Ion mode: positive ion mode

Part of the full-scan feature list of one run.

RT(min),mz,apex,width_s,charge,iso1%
0.13,158.003,2.5e1,3,-,-
0.13,142.960,1.8e1,11,-,-
0.17,158.007,2.0e1,5,-,-
0.18,139.967,1.5e1,8,-,-
0.19,186.960,2.8e1,4,-,-
0.19,117.943,2.3e1,3,-,-
0.23,258.883,1.8e1,4,-,-
0.24,145.929,1.4e1,4,-,-
0.25,117.938,2.1e1,7,-,-
0.30,107.956,1.4e1,3,-,-
0.30,182.982,1.5e1,4,-,-
0.34,128.954,4.1e1,7,-,-
0.34,117.941,2.7e1,15,-,-
0.34,154.967,1.4e1,4,-,-
0.35,186.957,3.2e1,16,-,-
0.41,158.003,2.0e1,4,-,-
0.42,145.936,2.9e1,7,-,-
0.44,113.971,5.6e1,5,-,-
0.44,112.961,1.3e1,4,-,-
0.45,118.942,1.5e1,5,-,-
0.46,128.955,4.4e1,14,-,-
0.50,135.949,2.2e1,3,-,-
0.50,102.019,1.4e1,4,-,-
0.56,143.961,2.5e1,9,-,-
0.57,158.006,1.8e1,6,-,-
0.58,117.941,2.5e1,7,-,-
0.58,142.962,1.4e1,5,-,-
0.58,118.946,1.3e1,6,-,-
0.62,130.972,4.2e1,4,-,-
0.64,158.961,8.0e1,4,-,-
0.66,145.932,2.0e1,4,-,-
0.70,498.882,7.4e1,3,-,-
0.70,583.858,6.3e1,3,-,-
0.70,129.035,6.1e1,5,-,-
0.70,869.769,5.3e1,3,-,-
0.70,868.780,5.2e1,4,-,-
0.70,841.784,4.3e1,3,-,-
0.70,133.002,3.9e1,5,-,-
0.70,105.010,3.4e1,5,-,-
0.71,231.920,7.7e1,4,-,-
0.71,450.880,7.2e1,5,-,-
0.71,582.852,6.5e1,3,-,-
0.71,112.972,5.2e1,5,-,-
0.71,615.821,5.0e1,4,1,61
0.71,645.818,4.8e1,2,-,-
0.71,681.781,4.7e1,3,-,-
0.71,752.810,4.1e1,3,-,-
0.71,110.322,3.9e1,3,-,-
0.71,725.819,3.5e1,3,-,-
0.71,842.764,3.5e1,4,-,-
0.71,115.995,3.3e1,3,-,-
0.71,840.785,3.1e1,2,-,-
0.71,653.785,2.8e1,3,-,-
0.71,536.849,2.7e1,3,-,-
0.71,910.733,2.7e1,3,-,-
0.71,483.824,2.4e1,4,-,-
0.71,446.798,2.3e1,3,-,-
0.71,156.016,2.1e1,2,-,-
0.71,652.807,2.1e1,3,-,-
0.71,655.810,2.1e1,3,-,-
0.72,496.879,8.2e1,3,-,-
0.72,451.882,6.9e1,4,-,-
0.72,214.911,6.6e1,4,-,-
0.72,614.838,6.2e1,3,-,-
0.72,584.860,6.0e1,3,-,-
0.72,556.830,4.9e1,3,-,-
0.72,297.937,4.6e1,4,-,-
0.72,256.937,3.7e1,4,-,-
0.72,227.977,2.9e1,3,-,-
0.72,898.734,2.5e1,3,-,-
0.72,113.019,2.4e1,4,-,-
0.72,812.782,2.2e1,4,-,-
0.72,232.920,2.2e1,4,-,-
0.73,296.931,8.0e1,3,-,-
0.73,452.870,7.8e1,3,-,-
0.73,255.937,6.7e1,4,-,-
0.73,123.047,4.9e1,4,-,-
0.73,441.855,3.4e1,4,-,-
0.73,185.964,3.1e1,3,-,-
0.73,130.022,2.9e1,5,-,-
0.74,215.912,4.2e1,4,-,-
0.74,149.955,3.0e1,4,-,-
0.74,117.950,1.8e1,4,-,-
0.78,223.022,7.4e1,3,-,-
0.78,558.827,3.5e1,4,-,-
0.80,702.590,8.0e1,4,-,-
0.80,1226.276,5.9e1,4,-,-
0.80,189.158,7.1e1,4,-,-
0.83,399.124,3.9e1,2,-,-
0.84,305.127,5.1e1,4,-,-
0.84,348.765,5.0e1,4,-,-
0.85,131.058,6.9e1,4,-,-
0.85,120.072,6.1e1,5,-,-
0.85,298.981,3.0e1,3,-,-
0.86,252.966,6.2e1,3,-,-
0.86,214.052,4.3e1,2,-,-
0.90,143.084,2.6e1,3,-,-
0.92,651.194,4.4e1,3,-,-
0.92,1189.337,3.8e1,2,-,-
0.92,120.070,3.4e1,9,-,-
0.93,1029.219,7.5e1,2,-,-
0.93,686.198,5.3e1,3,-,-
0.93,900.128,3.4e1,3,-,-
0.93,106.054,2.9e1,6,-,-
0.94,885.178,7.6e1,3,-,-
0.94,712.151,6.5e1,3,-,-
0.94,1227.258,5.4e1,3,-,-
0.94,1125.240,2.9e1,2,-,-
0.94,1006.745,2.9e1,2,-,-
0.94,338.080,2.6e1,4,-,-
0.95,279.037,7.3e1,4,-,-
0.95,381.527,7.0e1,3,-,-
0.95,1578.347,6.9e1,3,2,103
0.95,261.033,6.6e1,4,-,-
0.95,696.670,5.6e1,3,2,76
0.95,1920.951,5.1e1,3,-,-
0.95,558.043,5.0e1,4,-,-
0.95,1080.189,2.6e1,3,-,-
0.95,106.051,2.2e1,5,-,-
0.96,576.058,6.4e1,10,-,-
0.96,525.621,5.7e1,3,-,-
0.96,448.145,5.1e1,6,-,-
0.96,475.156,4.5e1,5,-,-
0.96,354.093,3.6e1,5,-,-
0.96,477.140,3.5e1,3,-,-
0.96,805.125,6.0e1,7,-,-
0.96,776.058,5.7e1,5,-,-
0.96,499.087,3.2e1,6,-,-
0.96,836.067,3.1e1,8,-,-
0.97,1203.118,2.9e1,3,-,-
0.98,965.100,7.0e1,4,-,-
0.98,927.148,2.7e1,4,-,-
0.99,175.119,7.3e1,7,-,-
0.99,569.082,6.2e1,2,-,-
0.99,607.053,4.1e1,3,-,-
0.99,141.024,1.9e1,4,-,-
0.99,1004.038,1.7e1,3,-,-
0.99,219.029,1.6e1,4,-,-
1.00,382.199,2.3e1,4,-,-
1.00,603.037,2.1e1,3,-,-
1.01,454.987,6.3e1,7,-,-
1.02,775.085,4.1e1,8,-,-
1.02,102.062,2.8e1,11,-,-
1.03,279.032,4.0e1,3,-,-
1.03,777.067,3.9e1,8,-,-
1.03,805.111,3.8e1,6,-,-
1.03,462.153,3.5e1,5,-,-
1.04,776.049,5.7e1,6,-,-
1.04,707.157,5.1e1,5,-,-
1.04,275.984,4.8e1,15,-,-
1.04,138.055,1.9e1,4,-,-
1.05,133.062,3.0e1,8,-,-
1.05,783.158,2.3e1,5,-,-
1.06,837.068,5.5e1,7,1,28
1.06,494.997,3.9e1,4,-,-
1.06,335.048,2.7e1,4,-,-
1.06,1240.097,1.4e1,4,-,-
1.07,396.013,5.9e1,3,-,-
1.07,397.022,2.8e1,5,-,-
1.07,508.998,2.0e1,5,-,-
1.07,143.037,1.5e1,7,-,-
1.08,361.914,1.5e1,4,-,-
1.09,247.041,2.6e1,5,-,-
1.10,432.995,3.8e1,8,-,-
1.10,261.034,2.8e1,4,-,-
1.10,264.012,1.8e1,4,-,-
1.11,105.114,1.5e1,8,-,-
1.12,116.079,1.7e1,3,-,-
1.13,127.045,3.7e1,3,-,-
1.13,494.999,3.0e1,8,-,-
1.14,277.020,7.2e1,5,-,-
1.14,264.008,2.3e1,5,-,-
1.15,113.973,1.4e1,9,-,-
1.16,396.019,5.8e1,5,-,-
1.18,139.039,1.5e1,3,-,-
1.20,247.040,2.6e1,3,-,-
1.20,134.046,2.5e1,5,-,-
1.20,603.037,2.1e1,4,-,-
1.20,434.996,1.8e1,7,-,-
1.20,776.052,1.7e1,3,-,-
1.21,277.014,5.0e1,3,-,-
1.21,476.144,4.5e1,5,-,-
1.21,133.059,2.4e1,3,-,-
1.21,102.061,1.7e1,11,-,-
1.23,277.105,4.2e1,4,-,-
1.23,157.016,2.7e1,9,-,-
1.23,130.972,1.5e1,10,-,-
1.23,158.959,1.4e1,5,-,-
1.24,396.013,5.7e1,8,-,-
1.24,145.054,2.5e1,5,-,-
1.24,723.142,1.7e1,3,-,-
1.24,486.010,1.4e1,7,-,-
1.25,738.105,3.6e1,6,-,-
1.25,113.968,1.7e1,9,-,-
1.26,397.028,4.0e1,6,-,-
1.27,365.086,6.1e1,8,-,-
1.27,150.060,2.1e1,7,-,-
1.27,116.073,1.6e1,8,-,-
1.29,127.042,4.9e1,16,-,-
1.29,432.987,1.9e1,4,-,-
